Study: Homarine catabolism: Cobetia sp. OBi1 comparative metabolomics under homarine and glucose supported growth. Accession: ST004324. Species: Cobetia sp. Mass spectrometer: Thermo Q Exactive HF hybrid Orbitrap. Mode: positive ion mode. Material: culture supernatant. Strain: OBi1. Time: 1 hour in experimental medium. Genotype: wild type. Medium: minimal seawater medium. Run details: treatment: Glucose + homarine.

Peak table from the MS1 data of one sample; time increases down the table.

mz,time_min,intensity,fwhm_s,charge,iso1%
236.074,3.27,2.1e4,8,-,-
72.045,3.27,2.0e4,15,-,-
143.040,3.27,1.9e4,23,-,-
157.098,3.27,1.7e4,6,-,-
131.082,3.28,1.9e4,17,-,-
153.066,3.30,3.3e4,51,-,-
202.217,3.30,2.2e4,16,-,-
94.053,3.30,1.9e4,7,-,-
111.081,3.30,1.6e4,6,-,-
137.096,3.33,2.0e4,14,-,-
358.234,3.33,1.7e4,10,-,-
155.045,3.33,1.7e4,8,-,-
84.045,3.34,2.3e4,42,-,-
180.982,3.34,2.2e4,8,-,-
73.066,3.34,2.0e4,14,-,-
240.233,3.34,1.9e4,22,-,-
150.078,3.36,2.5e4,23,-,-
344.299,3.36,2.5e4,16,-,-
428.276,3.36,2.4e4,11,-,-
294.952,3.36,2.4e4,8,-,-
386.977,3.36,1.9e4,7,-,-
397.167,3.37,3.2e4,86,-,-
709.516,3.37,2.8e4,96,-,-
334.311,3.37,2.3e4,11,-,-
196.091,3.37,2.3e4,41,-,-
117.066,3.37,2.3e4,15,-,-
349.166,3.37,2.1e4,36,-,-
339.921,3.37,2.1e4,30,-,-
134.082,3.39,3.4e4,17,-,-
157.098,3.39,2.1e4,7,-,-
406.057,3.39,1.9e4,10,-,-
359.966,3.40,2.7e4,39,-,-
209.103,3.40,2.3e4,28,-,-
217.089,3.40,2.2e4,31,-,-
144.066,3.40,2.1e4,27,-,-
105.045,3.42,7.6e4,25,-,-
358.202,3.42,7.1e4,108,-,-
384.359,3.42,2.8e4,68,-,-
489.087,3.42,2.4e4,15,-,-
163.051,3.42,2.3e4,18,-,-
213.065,3.42,2.1e4,12,-,-
284.295,3.42,1.6e4,7,-,-
126.055,3.44,3.7e4,52,-,-
100.040,3.44,2.0e4,8,-,-
217.118,3.44,2.0e4,10,-,-
164.971,3.44,2.0e4,7,-,-
428.207,3.44,1.9e4,19,-,-
332.186,3.45,2.6e4,31,-,-
79.042,3.45,2.3e4,11,-,-
186.953,3.45,2.2e4,7,-,-
112.040,3.45,2.2e4,6,-,-
256.166,3.45,2.0e4,15,-,-
180.114,3.45,1.7e4,18,-,-
100.088,3.45,1.7e4,11,-,-
134.060,3.47,4.6e4,18,-,-
273.254,3.47,3.2e4,95,-,-
128.954,3.47,2.3e4,5,-,-
203.101,3.47,2.3e4,35,-,-
165.103,3.47,2.0e4,21,-,-
89.035,3.47,1.8e4,6,-,-
105.045,3.48,7.7e4,4,-,-
141.066,3.48,5.4e4,26,-,-
187.087,3.48,2.2e4,41,-,-
204.124,3.48,1.8e4,10,-,-
110.080,3.48,1.7e4,4,-,-
339.088,3.50,2.0e4,20,-,-
352.260,3.50,1.7e4,6,-,-
340.084,3.51,7.6e4,65,-,-
310.045,3.51,3.5e4,107,-,-
97.085,3.51,3.3e4,66,-,-
182.082,3.51,2.4e4,56,-,-
216.096,3.51,2.3e4,8,-,-
175.098,3.51,2.2e4,7,-,-
521.170,3.51,2.2e4,30,-,-
366.374,3.51,1.8e4,14,-,-
147.081,3.51,1.7e4,10,-,-
200.071,3.53,7.0e4,26,-,-
155.082,3.53,2.8e4,84,-,-
233.112,3.54,2.5e4,36,-,-
198.113,3.54,2.1e4,28,-,-
536.166,3.54,2.0e4,10,-,-
396.395,3.56,4.5e4,62,-,-
128.082,3.56,3.2e4,70,-,-
75.056,3.57,1.4e5,30,-,-
302.306,3.57,2.9e4,159,-,-
187.145,3.57,2.8e4,12,-,-
167.107,3.57,2.1e4,6,-,-
153.091,3.57,1.9e4,22,-,-
89.060,3.59,2.2e4,26,-,-
343.174,3.60,3.8e4,16,-,-
117.074,3.60,3.8e4,28,-,-
136.040,3.60,2.0e4,12,-,-
262.238,3.60,1.9e4,11,-,-
213.065,3.62,2.4e4,6,-,-
139.076,3.62,2.4e4,18,-,-
304.285,3.62,1.9e4,8,-,-
124.113,3.62,1.6e4,9,-,-
98.061,3.64,7.3e4,30,-,-
128.071,3.64,6.6e4,36,-,-
226.054,3.64,2.8e4,39,-,-
